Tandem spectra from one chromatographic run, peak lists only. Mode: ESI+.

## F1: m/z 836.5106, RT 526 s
```text
Mz 147.0807 Int 9
Mz 171.1521 Int 9
Mz 177.1320 Int 10
Mz 184.0735 Int 77
Mz 219.0709 Int 9
Mz 239.1393 Int 43
Mz 257.1508 Int 15
Mz 307.2854 Int 10
Mz 333.8856 Int 10
Mz 356.2130 Int 29
Mz 357.2230 Int 10
Mz 406.2264 Int 8
Mz 455.2829 Int 100
Mz 456.2952 Int 14
Mz 459.2908 Int 10
Mz 462.3455 Int 9
Mz 502.3622 Int 10
Mz 563.0440 Int 9
Mz 581.2670 Int 11
Mz 612.8983 Int 9
Mz 642.3884 Int 9
Mz 651.4524 Int 8
Mz 661.4383 Int 9
Mz 757.5844 Int 9
Mz 818.5438 Int 16
Mz 823.3844 Int 9
Mz 833.5369 Int 32
Mz 834.5392 Int 39
```

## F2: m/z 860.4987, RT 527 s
```text
Mz 90.8820 Int 8
Mz 151.0592 Int 8
Mz 184.0731 Int 100
Mz 197.0804 Int 10
Mz 211.0625 Int 8
Mz 236.1494 Int 8
Mz 257.1552 Int 13
Mz 290.1382 Int 8
Mz 301.2129 Int 18
Mz 328.1537 Int 8
Mz 335.1195 Int 9
Mz 370.2377 Int 8
Mz 420.3055 Int 8
Mz 434.2178 Int 8
Mz 443.2470 Int 9
Mz 497.2984 Int 9
Mz 668.4589 Int 9
Mz 674.3945 Int 8
Mz 681.5093 Int 8
Mz 692.4183 Int 9
Mz 757.4818 Int 8
Mz 801.4489 Int 10
Mz 809.0018 Int 8
Mz 810.0093 Int 13
Mz 837.5159 Int 8
Mz 842.5463 Int 13
Mz 857.6650 Int 12
Mz 858.5488 Int 36
```

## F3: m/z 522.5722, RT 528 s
```text
Mz 117.0659 Int 51
Mz 154.1422 Int 48
Mz 161.0171 Int 48
Mz 181.0016 Int 47
Mz 182.1655 Int 44
Mz 231.1362 Int 49
Mz 253.1686 Int 57
Mz 270.3165 Int 61
Mz 275.1300 Int 50
Mz 315.1901 Int 45
Mz 336.1587 Int 45
Mz 337.1666 Int 44
Mz 339.3115 Int 43
Mz 383.1970 Int 62
Mz 384.2223 Int 49
Mz 394.0448 Int 50
Mz 396.2271 Int 100
Mz 416.7437 Int 52
Mz 423.6866 Int 53
Mz 435.2231 Int 48
Mz 436.2141 Int 47
Mz 452.7206 Int 53
Mz 466.2437 Int 50
Mz 476.7447 Int 49
Mz 479.3443 Int 44
Mz 479.3773 Int 44
Mz 495.2797 Int 43
Mz 520.4222 Int 44
```

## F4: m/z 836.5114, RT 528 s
```text
Mz 65.0288 Int 12
Mz 104.1074 Int 12
Mz 145.0659 Int 11
Mz 159.1161 Int 11
Mz 184.0751 Int 100
Mz 195.1175 Int 12
Mz 228.1805 Int 12
Mz 239.1382 Int 19
Mz 243.0933 Int 9
Mz 257.1526 Int 16
Mz 278.1987 Int 10
Mz 303.1389 Int 9
Mz 329.1970 Int 9
Mz 334.2676 Int 9
Mz 356.2196 Int 28
Mz 455.2860 Int 44
Mz 456.2930 Int 13
Mz 637.3874 Int 12
Mz 674.7823 Int 11
Mz 751.5049 Int 12
Mz 760.5999 Int 9
Mz 800.5139 Int 10
Mz 802.5480 Int 12
Mz 818.5618 Int 24
Mz 819.5527 Int 12
Mz 832.5137 Int 14
Mz 833.5336 Int 28
Mz 834.5351 Int 54
```

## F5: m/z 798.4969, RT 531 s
```text
Mz 184.0738 Int 17
Mz 225.1598 Int 6
Mz 263.2769 Int 7
Mz 301.0886 Int 10
Mz 307.2271 Int 8
Mz 315.1042 Int 6
Mz 335.2611 Int 8
Mz 373.1148 Int 8
Mz 415.1611 Int 9
Mz 461.3326 Int 7
Mz 491.2598 Int 31
Mz 493.2722 Int 11
Mz 519.2898 Int 7
Mz 564.2717 Int 8
Mz 565.3033 Int 9
Mz 586.4375 Int 10
Mz 591.3240 Int 7
Mz 593.3310 Int 6
Mz 607.3384 Int 8
Mz 635.3727 Int 8
Mz 646.3652 Int 9
Mz 659.3915 Int 7
Mz 675.3700 Int 100
Mz 676.3749 Int 10
Mz 715.3945 Int 19
Mz 717.4158 Int 7
Mz 755.4369 Int 19
Mz 757.4482 Int 8
```

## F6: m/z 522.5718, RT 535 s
```text
Mz 143.9866 Int 47
Mz 149.1328 Int 47
Mz 180.0147 Int 39
Mz 199.0848 Int 56
Mz 229.0619 Int 38
Mz 251.0448 Int 52
Mz 252.8707 Int 38
Mz 255.7398 Int 47
Mz 270.2853 Int 44
Mz 270.3130 Int 100
Mz 271.3268 Int 41
Mz 288.9323 Int 37
Mz 289.1759 Int 49
Mz 315.1827 Int 47
Mz 336.1875 Int 44
Mz 345.7902 Int 46
Mz 349.2368 Int 36
Mz 385.2289 Int 39
Mz 387.2550 Int 42
Mz 397.2350 Int 46
Mz 482.7554 Int 38
Mz 485.7817 Int 40
Mz 520.3471 Int 88
```

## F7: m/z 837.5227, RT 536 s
```text
Mz 124.1146 Int 11
Mz 133.1028 Int 9
Mz 144.0630 Int 18
Mz 169.1322 Int 9
Mz 184.0741 Int 40
Mz 199.1480 Int 10
Mz 211.1363 Int 12
Mz 227.9577 Int 9
Mz 228.2733 Int 9
Mz 239.1367 Int 45
Mz 257.1485 Int 90
Mz 258.1530 Int 10
Mz 356.2180 Int 62
Mz 357.2216 Int 17
Mz 359.2301 Int 9
Mz 423.3038 Int 10
Mz 427.2953 Int 9
Mz 434.3042 Int 11
Mz 455.2844 Int 100
Mz 456.2898 Int 40
Mz 457.2953 Int 22
Mz 461.2842 Int 12
Mz 544.0983 Int 10
Mz 646.4845 Int 15
Mz 710.5106 Int 10
Mz 720.0488 Int 9
Mz 759.5745 Int 17
Mz 834.5154 Int 9
```

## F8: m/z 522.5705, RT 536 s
```text
Mz 112.1162 Int 38
Mz 140.1226 Int 32
Mz 163.1147 Int 35
Mz 198.2292 Int 32
Mz 231.1116 Int 33
Mz 239.0696 Int 47
Mz 252.8706 Int 56
Mz 256.2587 Int 32
Mz 258.9803 Int 46
Mz 270.3192 Int 100
Mz 285.0515 Int 30
Mz 296.3300 Int 29
Mz 320.8611 Int 29
Mz 327.2273 Int 40
Mz 338.9114 Int 44
Mz 352.1624 Int 39
Mz 357.2148 Int 39
Mz 359.7999 Int 29
Mz 369.2574 Int 38
Mz 385.2326 Int 43
Mz 479.2415 Int 53
Mz 486.4089 Int 36
Mz 503.3920 Int 41
Mz 518.8697 Int 29
Mz 519.8062 Int 49
```

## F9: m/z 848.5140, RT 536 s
```text
Mz 171.1497 Int 11
Mz 184.0730 Int 31
Mz 185.0795 Int 13
Mz 189.1258 Int 10
Mz 199.1400 Int 22
Mz 227.1051 Int 9
Mz 233.1158 Int 10
Mz 233.1629 Int 15
Mz 239.1359 Int 60
Mz 240.1431 Int 18
Mz 257.1490 Int 58
Mz 258.1594 Int 15
Mz 328.2265 Int 10
Mz 351.1883 Int 10
Mz 356.2183 Int 100
Mz 357.2165 Int 10
Mz 385.1936 Int 11
Mz 388.0346 Int 9
Mz 416.3974 Int 9
Mz 449.2725 Int 9
Mz 455.2861 Int 73
Mz 456.2871 Int 32
Mz 477.0655 Int 10
Mz 477.2625 Int 23
Mz 527.4229 Int 9
Mz 573.3803 Int 11
Mz 621.4280 Int 10
Mz 621.9098 Int 19
```

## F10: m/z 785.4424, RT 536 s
```text
Mz 147.1175 Int 17
Mz 148.1283 Int 21
Mz 181.1915 Int 21
Mz 181.9934 Int 20
Mz 184.0737 Int 100
Mz 185.1347 Int 18
Mz 213.1665 Int 21
Mz 226.1194 Int 18
Mz 281.1923 Int 20
Mz 288.9195 Int 17
Mz 289.1758 Int 21
Mz 309.1101 Int 19
Mz 314.1129 Int 18
Mz 318.1042 Int 18
Mz 318.2107 Int 31
Mz 407.2011 Int 18
Mz 455.2896 Int 30
Mz 491.2581 Int 59
Mz 499.3368 Int 21
Mz 507.2534 Int 80
Mz 508.2519 Int 22
Mz 516.2934 Int 17
Mz 520.3004 Int 20
Mz 521.3016 Int 20
Mz 522.3117 Int 21
Mz 535.2875 Int 20
Mz 747.6132 Int 20
Mz 769.5135 Int 41
```

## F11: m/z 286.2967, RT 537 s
```text
Mz 144.1385 Int 4
Mz 149.1376 Int 5
Mz 175.1534 Int 4
Mz 220.9411 Int 5
Mz 266.2529 Int 6
Mz 269.1935 Int 4
Mz 277.1204 Int 5
Mz 284.2946 Int 100
```

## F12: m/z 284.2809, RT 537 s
```text
Mz 62.9702 Int 16
Mz 65.9032 Int 16
Mz 97.0998 Int 16
Mz 99.0807 Int 24
Mz 109.1010 Int 18
Mz 111.1225 Int 19
Mz 121.1049 Int 17
Mz 123.1190 Int 30
Mz 130.1280 Int 16
Mz 135.1186 Int 29
Mz 139.1492 Int 20
Mz 147.1129 Int 18
Mz 149.1333 Int 32
Mz 153.1249 Int 29
Mz 155.1767 Int 28
Mz 156.1874 Int 19
Mz 163.1462 Int 35
Mz 165.1644 Int 31
Mz 171.1391 Int 22
Mz 177.1626 Int 33
Mz 186.1844 Int 20
Mz 191.1766 Int 43
Mz 193.1293 Int 16
Mz 196.1816 Int 18
Mz 211.1926 Int 16
Mz 226.8865 Int 20
Mz 247.2416 Int 86
Mz 265.2542 Int 100
```

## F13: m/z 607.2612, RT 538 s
```text
Mz 306.1261 Int 14
Mz 322.2193 Int 15
Mz 324.2106 Int 14
Mz 327.2252 Int 64
Mz 433.2339 Int 19
Mz 434.2519 Int 15
Mz 435.2211 Int 28
Mz 436.2137 Int 19
Mz 445.2208 Int 15
Mz 450.2411 Int 19
Mz 460.2258 Int 17
Mz 461.2280 Int 17
Mz 462.2299 Int 15
Mz 463.2245 Int 26
Mz 478.2350 Int 22
Mz 506.2606 Int 19
Mz 520.2378 Int 15
Mz 521.2217 Int 19
Mz 531.2406 Int 22
Mz 532.2369 Int 19
Mz 533.2565 Int 100
Mz 534.2589 Int 65
Mz 535.2673 Int 89
Mz 536.2770 Int 16
Mz 550.2527 Int 62
Mz 552.2623 Int 30
Mz 587.4631 Int 18
Mz 605.4275 Int 14
```

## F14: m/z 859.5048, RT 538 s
```text
Mz 184.0721 Int 100
Mz 225.1123 Int 7
Mz 225.7667 Int 8
Mz 235.2389 Int 8
Mz 315.1900 Int 7
Mz 351.2559 Int 8
Mz 357.2078 Int 9
Mz 464.2988 Int 7
Mz 501.9737 Int 7
Mz 521.0624 Int 8
Mz 522.3442 Int 8
Mz 555.3304 Int 7
Mz 593.3192 Int 7
Mz 596.2119 Int 8
Mz 598.4981 Int 7
Mz 693.4275 Int 7
Mz 717.9205 Int 8
Mz 734.4494 Int 11
Mz 751.9849 Int 8
Mz 781.5164 Int 7
Mz 788.4771 Int 7
Mz 790.3877 Int 7
Mz 819.4304 Int 10
Mz 844.6497 Int 10
Mz 855.5076 Int 9
Mz 856.5388 Int 16
Mz 857.0378 Int 16
Mz 857.5383 Int 14
```

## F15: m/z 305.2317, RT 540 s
```text
Mz 48.0321 Int 55
Mz 95.0882 Int 41
Mz 103.0134 Int 46
Mz 105.0718 Int 73
Mz 121.0997 Int 91
Mz 131.0875 Int 40
Mz 133.1049 Int 47
Mz 135.1181 Int 63
Mz 136.8530 Int 52
Mz 146.1053 Int 41
Mz 149.0973 Int 87
Mz 149.1325 Int 78
Mz 163.1485 Int 100
Mz 164.1175 Int 57
Mz 167.8559 Int 40
Mz 171.1179 Int 57
Mz 175.1476 Int 80
Mz 189.7776 Int 50
Mz 204.1883 Int 43
Mz 205.1535 Int 45
Mz 209.1500 Int 78
Mz 226.9549 Int 49
Mz 227.8913 Int 45
Mz 249.1824 Int 49
Mz 259.2046 Int 96
Mz 276.1304 Int 59
Mz 288.0361 Int 49
Mz 303.2870 Int 48
```

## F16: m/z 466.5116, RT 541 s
```text
Mz 133.0958 Int 65
Mz 147.1198 Int 82
Mz 174.0330 Int 64
Mz 177.0177 Int 65
Mz 223.0710 Int 61
Mz 239.1463 Int 55
Mz 240.2370 Int 71
Mz 242.2834 Int 56
Mz 285.2629 Int 70
Mz 304.1924 Int 61
Mz 328.2435 Int 58
Mz 353.3029 Int 61
Mz 367.2748 Int 58
Mz 369.1882 Int 65
Mz 381.2038 Int 77
Mz 381.7052 Int 59
Mz 384.9315 Int 100
Mz 389.8043 Int 62
Mz 391.3461 Int 68
Mz 405.3674 Int 53
Mz 409.3883 Int 73
Mz 410.7180 Int 64
Mz 419.2157 Int 65
Mz 427.4058 Int 45
Mz 439.2826 Int 55
Mz 463.2703 Int 65
Mz 463.4404 Int 59
```

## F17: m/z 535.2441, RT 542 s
```text
Mz 72.9501 Int 60
Mz 167.1065 Int 45
Mz 226.9521 Int 47
Mz 279.0818 Int 48
Mz 293.1251 Int 53
Mz 313.1400 Int 62
Mz 343.1747 Int 48
Mz 368.2407 Int 55
Mz 375.1896 Int 61
Mz 385.1466 Int 60
Mz 396.2238 Int 46
Mz 414.2148 Int 52
Mz 414.3161 Int 47
Mz 433.2118 Int 64
Mz 434.2419 Int 100
Mz 435.2560 Int 86
Mz 436.2806 Int 47
Mz 447.2306 Int 75
Mz 447.3241 Int 45
Mz 448.2267 Int 73
Mz 463.2780 Int 53
Mz 464.2852 Int 55
Mz 489.8297 Int 48
Mz 492.2862 Int 58
Mz 496.3038 Int 52
Mz 506.2371 Int 51
Mz 507.3156 Int 48
Mz 533.2540 Int 79
```

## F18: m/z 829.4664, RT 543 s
```text
Mz 184.0759 Int 52
Mz 253.0734 Int 29
Mz 335.2468 Int 28
Mz 385.1850 Int 33
Mz 423.1948 Int 29
Mz 429.1699 Int 37
Mz 438.2704 Int 29
Mz 443.1922 Int 27
Mz 477.2442 Int 30
Mz 519.2928 Int 50
Mz 520.2935 Int 35
Mz 551.2729 Int 36
Mz 577.2987 Int 33
Mz 578.3072 Int 54
Mz 591.3116 Int 45
Mz 592.3182 Int 34
Mz 647.3695 Int 45
Mz 661.3886 Int 33
Mz 662.3928 Int 28
Mz 701.4252 Int 29
Mz 741.4519 Int 32
Mz 743.4243 Int 52
Mz 744.4411 Int 37
Mz 746.4553 Int 29
Mz 748.5012 Int 34
Mz 783.4633 Int 32
Mz 812.4890 Int 32
Mz 827.4855 Int 100
```

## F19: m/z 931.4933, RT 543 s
```text
Mz 127.0385 Int 24
Mz 133.1213 Int 26
Mz 159.1360 Int 25
Mz 185.1375 Int 23
Mz 229.1390 Int 29
Mz 230.1476 Int 23
Mz 269.1741 Int 24
Mz 271.2056 Int 25
Mz 313.1509 Int 23
Mz 313.2735 Int 47
Mz 341.0768 Int 26
Mz 341.2753 Int 30
Mz 347.1017 Int 34
Mz 365.1030 Int 32
Mz 406.2823 Int 25
Mz 467.3699 Int 23
Mz 517.2666 Int 27
Mz 519.2897 Int 39
Mz 547.4314 Int 41
Mz 607.4901 Int 26
Mz 624.2526 Int 26
Mz 653.3138 Int 100
Mz 654.3132 Int 100
Mz 681.3461 Int 77
Mz 682.3476 Int 26
Mz 769.4859 Int 28
Mz 770.4958 Int 40
Mz 927.5941 Int 24
```

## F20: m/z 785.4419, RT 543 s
```text
Mz 113.0603 Int 21
Mz 118.9047 Int 21
Mz 129.0522 Int 22
Mz 133.1020 Int 24
Mz 135.1219 Int 25
Mz 184.0729 Int 90
Mz 226.9494 Int 21
Mz 231.1662 Int 25
Mz 235.1685 Int 21
Mz 243.0863 Int 44
Mz 335.2557 Int 36
Mz 336.2662 Int 22
Mz 398.1043 Int 27
Mz 413.1952 Int 25
Mz 446.9248 Int 25
Mz 491.2634 Int 34
Mz 493.2707 Int 25
Mz 507.2531 Int 100
Mz 508.2531 Int 30
Mz 519.2933 Int 21
Mz 521.3047 Int 55
Mz 535.2801 Int 41
Mz 570.4348 Int 25
Mz 609.4412 Int 37
Mz 627.4549 Int 36
Mz 650.3876 Int 26
Mz 728.4798 Int 21
Mz 783.3986 Int 22
```

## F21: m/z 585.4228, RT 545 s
```text
Mz 91.0509 Int 34
Mz 133.1006 Int 41
Mz 135.1186 Int 41
Mz 145.0999 Int 50
Mz 147.1142 Int 52
Mz 149.1303 Int 41
Mz 159.1128 Int 41
Mz 173.1332 Int 88
Mz 175.1495 Int 35
Mz 177.1625 Int 33
Mz 201.1615 Int 37
Mz 215.1831 Int 43
Mz 229.1995 Int 43
Mz 233.1919 Int 34
Mz 299.2349 Int 32
Mz 305.2123 Int 36
Mz 307.2238 Int 100
Mz 309.1979 Int 33
Mz 309.2393 Int 51
Mz 335.2601 Int 66
Mz 336.2605 Int 35
Mz 337.2734 Int 45
Mz 349.2421 Int 31
Mz 421.2932 Int 36
Mz 423.3177 Int 30
Mz 475.3364 Int 32
Mz 567.4371 Int 72
Mz 568.4424 Int 50
```

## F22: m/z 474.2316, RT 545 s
```text
Mz 133.0984 Int 17
Mz 138.1321 Int 20
Mz 139.0130 Int 18
Mz 145.1017 Int 19
Mz 153.9963 Int 18
Mz 182.0392 Int 18
Mz 191.0247 Int 18
Mz 201.0067 Int 17
Mz 235.1106 Int 19
Mz 239.1467 Int 20
Mz 241.1143 Int 24
Mz 247.2032 Int 20
Mz 262.1932 Int 17
Mz 275.0440 Int 18
Mz 289.1454 Int 55
Mz 297.1359 Int 20
Mz 317.1781 Int 100
Mz 335.1427 Int 18
Mz 336.0417 Int 17
Mz 337.1407 Int 19
Mz 338.1401 Int 26
Mz 393.2390 Int 17
Mz 401.7181 Int 18
Mz 407.3380 Int 20
Mz 467.3570 Int 20
Mz 470.2211 Int 20
Mz 471.3237 Int 39
Mz 472.3392 Int 27
```

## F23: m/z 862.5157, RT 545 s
```text
Mz 172.1246 Int 8
Mz 184.0744 Int 100
Mz 185.0789 Int 11
Mz 187.9482 Int 9
Mz 241.0773 Int 9
Mz 248.1272 Int 9
Mz 326.1628 Int 8
Mz 336.2789 Int 8
Mz 337.2394 Int 12
Mz 356.2197 Int 13
Mz 455.2865 Int 16
Mz 456.2943 Int 17
Mz 485.1724 Int 8
Mz 503.3679 Int 12
Mz 545.3018 Int 10
Mz 548.3968 Int 9
Mz 550.3653 Int 8
Mz 578.3718 Int 8
Mz 764.5068 Int 15
Mz 802.4448 Int 10
Mz 842.5280 Int 11
Mz 843.5854 Int 9
Mz 845.5546 Int 16
Mz 856.4959 Int 13
Mz 858.6323 Int 9
Mz 859.5345 Int 16
Mz 860.4495 Int 9
Mz 860.5501 Int 12
```

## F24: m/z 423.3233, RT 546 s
```text
Mz 50.9213 Int 92
Mz 112.0868 Int 88
Mz 154.0457 Int 67
Mz 170.9516 Int 98
Mz 203.0810 Int 69
Mz 218.1908 Int 73
Mz 219.0707 Int 87
Mz 223.0565 Int 79
Mz 235.0983 Int 90
Mz 239.0789 Int 87
Mz 247.1750 Int 79
Mz 289.1895 Int 81
Mz 293.0572 Int 77
Mz 311.0167 Int 100
Mz 321.1751 Int 81
Mz 328.2471 Int 81
Mz 328.6872 Int 88
Mz 332.1238 Int 69
Mz 357.1549 Int 94
Mz 365.3222 Int 79
Mz 381.1889 Int 85
Mz 381.2938 Int 94
Mz 394.8270 Int 79
Mz 405.0876 Int 87
Mz 409.3407 Int 75
Mz 417.7303 Int 87
Mz 420.2765 Int 67
Mz 421.2321 Int 60
```

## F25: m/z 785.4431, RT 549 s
```text
Mz 109.1003 Int 15
Mz 183.8997 Int 16
Mz 183.9777 Int 19
Mz 184.0720 Int 100
Mz 189.1698 Int 21
Mz 233.1130 Int 18
Mz 236.1462 Int 15
Mz 317.2071 Int 16
Mz 351.3154 Int 15
Mz 378.3307 Int 15
Mz 395.3137 Int 15
Mz 395.3651 Int 17
Mz 423.3442 Int 30
Mz 435.1927 Int 17
Mz 505.2379 Int 40
Mz 506.2485 Int 26
Mz 521.3008 Int 29
Mz 569.3920 Int 16
Mz 584.5192 Int 19
Mz 585.6842 Int 18
Mz 628.4665 Int 16
Mz 631.2136 Int 15
Mz 670.9048 Int 19
Mz 675.4211 Int 15
Mz 752.5238 Int 16
Mz 768.5139 Int 30
Mz 769.5152 Int 18
Mz 783.4608 Int 34
```

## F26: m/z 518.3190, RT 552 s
```text
Mz 123.1149 Int 46
Mz 167.0686 Int 59
Mz 176.0666 Int 42
Mz 181.0797 Int 49
Mz 209.9455 Int 47
Mz 221.0612 Int 41
Mz 259.0486 Int 61
Mz 270.3091 Int 46
Mz 276.0838 Int 67
Mz 283.0468 Int 47
Mz 295.0854 Int 45
Mz 314.8446 Int 45
Mz 318.1267 Int 46
Mz 334.1701 Int 56
Mz 343.2204 Int 55
Mz 347.2103 Int 45
Mz 368.1812 Int 46
Mz 381.3028 Int 43
Mz 435.2812 Int 53
Mz 453.1578 Int 41
Mz 462.4578 Int 48
Mz 485.2966 Int 44
Mz 489.1976 Int 54
Mz 499.3654 Int 53
Mz 500.3488 Int 75
Mz 502.0909 Int 41
Mz 515.3502 Int 100
Mz 515.4387 Int 55
```

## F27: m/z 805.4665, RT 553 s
```text
Mz 185.0392 Int 12
Mz 239.1378 Int 10
Mz 301.0879 Int 17
Mz 315.1029 Int 16
Mz 341.1223 Int 15
Mz 373.1108 Int 15
Mz 385.1799 Int 15
Mz 401.1361 Int 10
Mz 443.1934 Int 12
Mz 467.1898 Int 11
Mz 474.3777 Int 18
Mz 493.2806 Int 14
Mz 510.2547 Int 10
Mz 515.3318 Int 10
Mz 521.3078 Int 15
Mz 563.2838 Int 15
Mz 565.3009 Int 20
Mz 566.3015 Int 10
Mz 579.3175 Int 13
Mz 605.3292 Int 14
Mz 606.3337 Int 11
Mz 675.3951 Int 13
Mz 677.3917 Int 64
Mz 678.3889 Int 39
Mz 703.3853 Int 15
Mz 717.4149 Int 20
Mz 718.4241 Int 10
Mz 803.4931 Int 100
```

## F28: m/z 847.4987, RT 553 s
```text
Mz 184.0715 Int 100
Mz 185.0754 Int 32
Mz 195.0620 Int 24
Mz 226.9557 Int 34
Mz 236.1526 Int 21
Mz 241.1487 Int 26
Mz 257.1511 Int 23
Mz 258.1712 Int 25
Mz 332.1897 Int 24
Mz 356.2215 Int 25
Mz 360.1897 Int 21
Mz 372.1859 Int 23
Mz 444.8074 Int 22
Mz 455.2911 Int 34
Mz 522.3811 Int 43
Mz 537.1814 Int 23
Mz 603.2992 Int 23
Mz 624.4972 Int 21
Mz 649.4249 Int 22
Mz 659.5156 Int 21
Mz 704.5408 Int 21
Mz 715.4810 Int 38
Mz 718.0012 Int 22
Mz 732.4289 Int 25
Mz 746.3693 Int 22
Mz 765.4711 Int 24
Mz 801.4606 Int 28
Mz 806.9409 Int 21
```

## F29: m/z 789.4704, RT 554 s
```text
Mz 147.1130 Int 8
Mz 174.9326 Int 9
Mz 184.0741 Int 100
Mz 185.0774 Int 16
Mz 185.1297 Int 8
Mz 270.2007 Int 8
Mz 281.0843 Int 12
Mz 282.0728 Int 9
Mz 282.1029 Int 9
Mz 283.1032 Int 8
Mz 316.1521 Int 9
Mz 326.2387 Int 8
Mz 369.0900 Int 10
Mz 371.1767 Int 9
Mz 491.2529 Int 12
Mz 491.3164 Int 10
Mz 493.2702 Int 13
Mz 494.2825 Int 10
Mz 495.2749 Int 10
Mz 508.1599 Int 8
Mz 510.3022 Int 12
Mz 602.8349 Int 8
Mz 688.1816 Int 9
Mz 746.4515 Int 12
Mz 753.5417 Int 11
Mz 785.4746 Int 11
Mz 786.5511 Int 14
Mz 787.5190 Int 20
```

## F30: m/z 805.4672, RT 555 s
```text
Mz 185.0421 Int 12
Mz 226.9504 Int 11
Mz 301.0865 Int 17
Mz 317.0835 Int 10
Mz 371.1663 Int 23
Mz 385.1824 Int 9
Mz 443.1848 Int 11
Mz 453.2153 Int 11
Mz 493.2779 Int 61
Mz 494.2819 Int 11
Mz 495.2175 Int 9
Mz 552.2886 Int 10
Mz 563.2819 Int 13
Mz 565.2976 Int 56
Mz 566.3047 Int 20
Mz 579.3115 Int 15
Mz 621.3613 Int 19
Mz 622.3668 Int 9
Mz 635.3795 Int 10
Mz 675.4058 Int 12
Mz 676.4153 Int 16
Mz 677.3836 Int 15
Mz 689.4259 Int 13
Mz 717.4139 Int 100
Mz 718.4203 Int 46
Mz 719.4309 Int 18
Mz 787.5012 Int 15
Mz 803.4911 Int 44
```

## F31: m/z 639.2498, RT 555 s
```text
Mz 165.1215 Int 33
Mz 226.9496 Int 28
Mz 351.1247 Int 33
Mz 400.7257 Int 31
Mz 421.2426 Int 48
Mz 422.2458 Int 67
Mz 451.2124 Int 47
Mz 465.2313 Int 55
Mz 466.2411 Int 77
Mz 467.2346 Int 47
Mz 503.2431 Int 87
Mz 504.2450 Int 37
Mz 507.2784 Int 35
Mz 508.2787 Int 54
Mz 535.2710 Int 50
Mz 536.2674 Int 62
Mz 537.2459 Int 49
Mz 538.2526 Int 50
Mz 552.2706 Int 90
Mz 553.2762 Int 28
Mz 561.2518 Int 100
Mz 562.2556 Int 46
Mz 578.2525 Int 49
Mz 579.2604 Int 72
Mz 580.2659 Int 47
Mz 594.2768 Int 32
Mz 595.2989 Int 35
Mz 621.2709 Int 55
```

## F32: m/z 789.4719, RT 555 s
```text
Mz 133.0847 Int 14
Mz 163.1302 Int 15
Mz 184.0737 Int 100
Mz 219.1829 Int 15
Mz 232.0508 Int 13
Mz 243.9381 Int 13
Mz 243.9660 Int 15
Mz 292.0873 Int 13
Mz 308.2260 Int 13
Mz 335.2624 Int 21
Mz 413.2239 Int 13
Mz 454.3014 Int 14
Mz 493.2750 Int 30
Mz 494.2721 Int 33
Mz 507.2538 Int 13
Mz 516.3486 Int 13
Mz 537.3027 Int 13
Mz 561.2557 Int 14
Mz 569.4470 Int 14
Mz 582.3468 Int 13
Mz 601.8430 Int 14
Mz 742.5189 Int 17
Mz 769.5210 Int 24
Mz 771.6170 Int 17
Mz 786.4754 Int 18
Mz 786.5177 Int 22
Mz 787.5002 Int 16
Mz 787.5508 Int 13
```

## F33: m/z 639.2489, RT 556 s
```text
Mz 142.0754 Int 43
Mz 236.0177 Int 44
Mz 241.1050 Int 40
Mz 255.1164 Int 41
Mz 285.1424 Int 41
Mz 291.1897 Int 40
Mz 359.0304 Int 50
Mz 385.2876 Int 60
Mz 419.2612 Int 40
Mz 434.8314 Int 40
Mz 448.2130 Int 46
Mz 451.2154 Int 79
Mz 452.2179 Int 46
Mz 465.2253 Int 67
Mz 475.2549 Int 43
Mz 493.1967 Int 40
Mz 503.2462 Int 90
Mz 507.2724 Int 100
Mz 508.2553 Int 54
Mz 511.2549 Int 50
Mz 535.2800 Int 69
Mz 544.3726 Int 41
Mz 552.2711 Int 51
Mz 553.2735 Int 64
Mz 554.2781 Int 63
Mz 561.2455 Int 50
Mz 571.2620 Int 41
Mz 636.4057 Int 59
```

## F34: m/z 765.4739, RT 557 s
```text
Mz 124.1568 Int 10
Mz 184.0776 Int 12
Mz 213.1492 Int 11
Mz 227.1272 Int 16
Mz 229.1406 Int 36
Mz 230.0721 Int 9
Mz 231.2055 Int 9
Mz 277.2091 Int 10
Mz 309.2415 Int 100
Mz 310.2445 Int 31
Mz 347.2425 Int 9
Mz 351.2577 Int 16
Mz 369.2588 Int 10
Mz 402.2606 Int 9
Mz 413.0936 Int 16
Mz 447.3539 Int 20
Mz 463.3388 Int 30
Mz 464.3429 Int 15
Mz 492.8785 Int 9
Mz 503.3721 Int 43
Mz 504.3777 Int 11
Mz 523.5909 Int 11
Mz 585.4496 Int 45
Mz 586.4609 Int 11
Mz 603.4574 Int 12
Mz 747.5137 Int 11
Mz 748.5081 Int 9
Mz 763.5131 Int 28
```

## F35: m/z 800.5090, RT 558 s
```text
Mz 106.9777 Int 13
Mz 135.1194 Int 13
Mz 184.0737 Int 30
Mz 226.9491 Int 21
Mz 268.0745 Int 13
Mz 301.0841 Int 20
Mz 357.1771 Int 14
Mz 397.0284 Int 20
Mz 433.2885 Int 13
Mz 493.2742 Int 18
Mz 494.3416 Int 13
Mz 509.2332 Int 13
Mz 511.2544 Int 21
Mz 523.2416 Int 13
Mz 579.3062 Int 14
Mz 585.4426 Int 16
Mz 587.4626 Int 12
Mz 635.3757 Int 16
Mz 665.3853 Int 14
Mz 675.3703 Int 100
Mz 676.3625 Int 15
Mz 677.3776 Int 39
Mz 715.3885 Int 17
Mz 717.4124 Int 34
Mz 758.4504 Int 14
Mz 787.5168 Int 19
Mz 788.4963 Int 13
Mz 798.5419 Int 15
```

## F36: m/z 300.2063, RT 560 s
```text
Mz 133.1029 Int 12
Mz 147.1224 Int 12
Mz 151.1472 Int 10
Mz 151.1961 Int 11
Mz 153.1232 Int 12
Mz 170.1069 Int 14
Mz 175.1456 Int 11
Mz 184.8908 Int 9
Mz 192.1844 Int 12
Mz 211.1635 Int 12
Mz 235.2001 Int 18
Mz 239.1436 Int 11
Mz 239.2335 Int 13
Mz 252.8747 Int 12
Mz 256.2625 Int 21
Mz 257.2659 Int 100
Mz 258.2668 Int 11
Mz 259.9229 Int 14
Mz 281.2419 Int 10
Mz 289.1489 Int 12
Mz 298.3090 Int 51
```

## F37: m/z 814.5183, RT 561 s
```text
Mz 46.9611 Int 9
Mz 61.0629 Int 12
Mz 109.1004 Int 10
Mz 166.0692 Int 10
Mz 183.0128 Int 10
Mz 184.0733 Int 100
Mz 185.0918 Int 13
Mz 186.0787 Int 8
Mz 194.0738 Int 8
Mz 217.0931 Int 8
Mz 231.1363 Int 8
Mz 347.2060 Int 12
Mz 377.2326 Int 9
Mz 394.1947 Int 9
Mz 416.2923 Int 9
Mz 441.1589 Int 8
Mz 505.3866 Int 10
Mz 509.6010 Int 8
Mz 522.5934 Int 11
Mz 600.3892 Int 9
Mz 602.2828 Int 9
Mz 635.4717 Int 8
Mz 727.5142 Int 12
Mz 733.2855 Int 9
Mz 769.3248 Int 9
Mz 771.1807 Int 8
Mz 775.5420 Int 8
Mz 812.5170 Int 12
```

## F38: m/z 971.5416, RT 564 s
```text
Mz 226.9530 Int 68
Mz 258.0688 Int 26
Mz 320.1099 Int 30
Mz 347.0993 Int 40
Mz 362.9353 Int 31
Mz 373.1116 Int 25
Mz 533.2170 Int 40
Mz 587.2733 Int 27
Mz 615.3199 Int 23
Mz 659.3713 Int 34
Mz 660.3703 Int 28
Mz 729.3832 Int 35
Mz 731.3825 Int 29
Mz 746.3788 Int 22
Mz 751.4341 Int 23
Mz 762.0442 Int 21
Mz 787.4394 Int 55
Mz 825.5047 Int 29
Mz 841.4486 Int 100
Mz 842.4564 Int 42
Mz 843.4910 Int 52
Mz 875.4982 Int 29
Mz 883.5082 Int 77
Mz 884.4965 Int 32
Mz 953.5784 Int 28
Mz 967.5983 Int 22
Mz 967.7006 Int 33
Mz 969.5707 Int 28
```

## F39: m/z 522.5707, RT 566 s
```text
Mz 112.1458 Int 46
Mz 121.0672 Int 40
Mz 143.0949 Int 46
Mz 179.9507 Int 47
Mz 184.8896 Int 45
Mz 214.1499 Int 46
Mz 241.1429 Int 69
Mz 243.1769 Int 57
Mz 244.0777 Int 41
Mz 270.2887 Int 51
Mz 270.3129 Int 100
Mz 271.3203 Int 45
Mz 275.2057 Int 48
Mz 282.9656 Int 41
Mz 295.2999 Int 41
Mz 298.3619 Int 42
Mz 337.2744 Int 40
Mz 388.8547 Int 46
Mz 412.0592 Int 41
Mz 485.2856 Int 93
Mz 500.7391 Int 45
Mz 501.7104 Int 41
Mz 503.3611 Int 58
Mz 504.5078 Int 45
Mz 507.7285 Int 42
Mz 519.3726 Int 47
Mz 519.8217 Int 42
Mz 519.9451 Int 43
```

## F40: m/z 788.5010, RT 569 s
```text
Mz 125.0076 Int 9
Mz 184.0742 Int 100
Mz 185.0783 Int 9
Mz 186.0738 Int 13
Mz 206.0585 Int 10
Mz 226.9595 Int 12
Mz 275.2066 Int 9
Mz 284.8737 Int 9
Mz 311.2626 Int 9
Mz 336.2570 Int 10
Mz 390.2610 Int 9
Mz 413.0804 Int 12
Mz 417.2913 Int 8
Mz 421.2360 Int 10
Mz 437.1795 Int 10
Mz 473.3263 Int 12
Mz 490.1519 Int 9
Mz 491.2613 Int 15
Mz 523.3270 Int 9
Mz 534.3431 Int 13
Mz 611.4207 Int 11
Mz 706.4588 Int 8
Mz 754.4589 Int 9
Mz 770.4911 Int 10
Mz 770.5421 Int 16
Mz 771.5259 Int 14
Mz 772.5638 Int 16
Mz 784.3951 Int 11
```

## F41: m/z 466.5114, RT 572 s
```text
Mz 109.0982 Int 51
Mz 116.0424 Int 41
Mz 121.1002 Int 38
Mz 126.0557 Int 42
Mz 204.0864 Int 76
Mz 205.1939 Int 44
Mz 224.0714 Int 46
Mz 242.2779 Int 100
Mz 242.8544 Int 41
Mz 243.2840 Int 82
Mz 251.1081 Int 37
Mz 256.2655 Int 46
Mz 269.2135 Int 39
Mz 270.3203 Int 42
Mz 281.1108 Int 37
Mz 288.1010 Int 40
Mz 303.1804 Int 47
Mz 359.6759 Int 46
Mz 364.2195 Int 55
Mz 366.2657 Int 39
Mz 392.3202 Int 45
Mz 398.8991 Int 40
Mz 403.2755 Int 50
Mz 421.3343 Int 50
Mz 445.3319 Int 44
Mz 463.3454 Int 37
Mz 463.7630 Int 44
Mz 464.2346 Int 50
```

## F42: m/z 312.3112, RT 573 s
```text
Mz 111.0001 Int 43
Mz 169.1944 Int 39
Mz 204.9742 Int 55
Mz 225.0732 Int 58
Mz 235.9137 Int 38
Mz 242.9161 Int 41
Mz 249.1123 Int 47
Mz 263.1736 Int 63
Mz 270.2854 Int 48
Mz 293.2785 Int 51
Mz 310.2046 Int 45
Mz 310.3121 Int 100
```

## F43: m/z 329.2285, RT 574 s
```text
Mz 108.0550 Int 81
Mz 121.1066 Int 54
Mz 161.1027 Int 65
Mz 224.2052 Int 68
Mz 267.2086 Int 100
Mz 272.2520 Int 68
Mz 282.2828 Int 81
Mz 286.3065 Int 93
Mz 287.3140 Int 57
Mz 295.2929 Int 65
Mz 309.7543 Int 59
Mz 327.2253 Int 65
Mz 327.2597 Int 54
```

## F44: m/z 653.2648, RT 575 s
```text
Mz 407.2227 Int 18
Mz 421.2373 Int 37
Mz 422.2459 Int 64
Mz 465.2266 Int 42
Mz 466.2305 Int 29
Mz 467.2346 Int 18
Mz 492.2133 Int 14
Mz 503.2439 Int 71
Mz 504.2468 Int 25
Mz 521.2878 Int 38
Mz 522.2966 Int 17
Mz 523.2980 Int 15
Mz 537.2478 Int 20
Mz 549.2843 Int 100
Mz 550.2855 Int 43
Mz 551.2668 Int 29
Mz 565.2808 Int 20
Mz 566.2862 Int 98
Mz 567.2875 Int 36
Mz 575.2628 Int 32
Mz 576.2667 Int 25
Mz 577.2702 Int 16
Mz 593.2728 Int 38
Mz 594.2747 Int 17
Mz 607.2876 Int 21
Mz 609.3044 Int 14
Mz 635.2863 Int 43
Mz 636.2861 Int 20
```

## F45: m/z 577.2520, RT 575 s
```text
Mz 129.0471 Int 46
Mz 226.9511 Int 73
Mz 289.1145 Int 43
Mz 290.6803 Int 50
Mz 391.4646 Int 38
Mz 419.1776 Int 60
Mz 421.2366 Int 54
Mz 433.2083 Int 48
Mz 434.2136 Int 40
Mz 461.2016 Int 80
Mz 475.2111 Int 51
Mz 476.2139 Int 39
Mz 493.2669 Int 40
Mz 503.1598 Int 40
Mz 520.2393 Int 40
Mz 521.2547 Int 80
Mz 521.2873 Int 71
Mz 522.2587 Int 48
Mz 522.2957 Int 60
Mz 528.8773 Int 48
Mz 531.2325 Int 100
Mz 532.2513 Int 39
Mz 548.2844 Int 50
Mz 549.2861 Int 74
Mz 550.2816 Int 86
Mz 556.4980 Int 40
Mz 561.2453 Int 38
Mz 575.2881 Int 42
```

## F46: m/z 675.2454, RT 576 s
```text
Mz 131.0969 Int 13
Mz 145.1018 Int 11
Mz 203.0584 Int 11
Mz 225.1541 Int 14
Mz 226.0838 Int 13
Mz 365.1923 Int 12
Mz 368.2375 Int 11
Mz 368.3368 Int 13
Mz 482.2486 Int 13
Mz 483.1850 Int 12
Mz 497.2193 Int 14
Mz 521.2867 Int 16
Mz 522.7855 Int 11
Mz 525.1909 Int 14
Mz 549.2855 Int 100
Mz 550.2881 Int 37
Mz 551.2924 Int 22
Mz 571.2651 Int 42
Mz 572.2670 Int 14
Mz 599.2612 Int 21
Mz 600.2646 Int 14
Mz 601.2570 Int 11
Mz 615.2521 Int 17
Mz 616.2579 Int 26
Mz 632.2977 Int 11
Mz 672.4294 Int 18
Mz 673.4094 Int 11
Mz 673.4778 Int 14
```

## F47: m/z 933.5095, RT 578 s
```text
Mz 164.9318 Int 34
Mz 183.1229 Int 33
Mz 184.0856 Int 44
Mz 226.9496 Int 44
Mz 235.1105 Int 37
Mz 243.1117 Int 53
Mz 277.1604 Int 38
Mz 314.2718 Int 37
Mz 320.8577 Int 66
Mz 324.1387 Int 39
Mz 351.1027 Int 35
Mz 366.2692 Int 36
Mz 493.2927 Int 61
Mz 498.9121 Int 40
Mz 510.0676 Int 46
Mz 588.4182 Int 42
Mz 589.4565 Int 67
Mz 589.4980 Int 42
Mz 618.1859 Int 35
Mz 655.3273 Int 50
Mz 681.3473 Int 64
Mz 687.5123 Int 34
Mz 742.5833 Int 34
Mz 771.2900 Int 41
Mz 771.4986 Int 42
Mz 772.5040 Int 45
Mz 930.9764 Int 34
Mz 931.5428 Int 100
```

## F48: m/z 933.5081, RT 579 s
```text
Mz 226.9520 Int 17
Mz 259.2014 Int 17
Mz 313.2789 Int 26
Mz 314.2753 Int 24
Mz 339.2948 Int 24
Mz 365.1087 Int 36
Mz 430.9142 Int 18
Mz 439.1498 Int 16
Mz 491.2528 Int 20
Mz 493.2805 Int 15
Mz 494.2860 Int 16
Mz 503.3046 Int 16
Mz 533.0370 Int 16
Mz 653.3117 Int 100
Mz 654.3175 Int 57
Mz 655.3282 Int 81
Mz 656.3352 Int 31
Mz 681.3458 Int 34
Mz 682.3434 Int 20
Mz 683.3611 Int 43
Mz 684.3726 Int 16
Mz 685.3431 Int 23
Mz 751.5207 Int 21
Mz 771.5040 Int 51
Mz 773.5129 Int 23
Mz 888.8830 Int 15
Mz 929.7888 Int 16
Mz 931.5325 Int 26
```

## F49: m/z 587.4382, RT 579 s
```text
Mz 95.0534 Int 28
Mz 105.0720 Int 32
Mz 111.0798 Int 26
Mz 121.1088 Int 27
Mz 131.0832 Int 55
Mz 133.1006 Int 27
Mz 135.1144 Int 28
Mz 169.1001 Int 28
Mz 173.1325 Int 44
Mz 187.1493 Int 32
Mz 218.2025 Int 31
Mz 256.1250 Int 26
Mz 273.2184 Int 32
Mz 305.2087 Int 28
Mz 307.2267 Int 74
Mz 309.2426 Int 39
Mz 337.2684 Int 43
Mz 351.3027 Int 29
Mz 411.2272 Int 27
Mz 475.3849 Int 29
Mz 489.4046 Int 28
Mz 493.4220 Int 29
Mz 529.4071 Int 27
Mz 538.8334 Int 32
Mz 553.2167 Int 28
Mz 569.4576 Int 100
Mz 584.3746 Int 28
Mz 585.4283 Int 39
```

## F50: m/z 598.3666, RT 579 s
```text
Mz 201.1259 Int 66
Mz 211.0189 Int 58
Mz 219.1443 Int 70
Mz 255.1132 Int 57
Mz 262.9284 Int 64
Mz 271.0056 Int 62
Mz 295.2793 Int 55
Mz 309.2782 Int 50
Mz 341.3230 Int 53
Mz 373.1956 Int 76
Mz 422.0613 Int 66
Mz 430.8977 Int 53
Mz 431.9063 Int 51
Mz 433.1273 Int 50
Mz 492.5603 Int 71
Mz 503.3565 Int 51
Mz 513.3860 Int 63
Mz 551.2665 Int 55
Mz 554.7579 Int 53
Mz 560.3548 Int 64
Mz 562.8640 Int 58
Mz 563.3646 Int 51
Mz 577.5676 Int 53
Mz 582.3029 Int 53
Mz 594.6331 Int 55
Mz 595.3671 Int 100
Mz 596.4088 Int 82
Mz 596.4981 Int 64
```

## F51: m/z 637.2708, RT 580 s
```text
Mz 421.2396 Int 8
Mz 422.2451 Int 13
Mz 459.2190 Int 13
Mz 473.2345 Int 21
Mz 474.2375 Int 7
Mz 476.2248 Int 10
Mz 477.2220 Int 7
Mz 485.2332 Int 7
Mz 486.2080 Int 8
Mz 487.2396 Int 9
Mz 499.2141 Int 16
Mz 503.2416 Int 18
Mz 504.2488 Int 10
Mz 515.2452 Int 9
Mz 531.2390 Int 18
Mz 549.2841 Int 23
Mz 559.2708 Int 100
Mz 560.2752 Int 67
Mz 561.2767 Int 12
Mz 578.2873 Int 10
Mz 587.2675 Int 36
Mz 588.2691 Int 22
Mz 589.2700 Int 8
Mz 591.2570 Int 10
Mz 605.2729 Int 8
Mz 619.2913 Int 51
Mz 620.2954 Int 21
Mz 621.2975 Int 11
```

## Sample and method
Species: Cyanobacteria
Mass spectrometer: maXis
Preparation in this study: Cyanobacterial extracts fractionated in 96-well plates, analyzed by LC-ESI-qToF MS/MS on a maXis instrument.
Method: LC-ESI-qToF MS/MS, maXis
Project: Cyanobacteria
MassIVE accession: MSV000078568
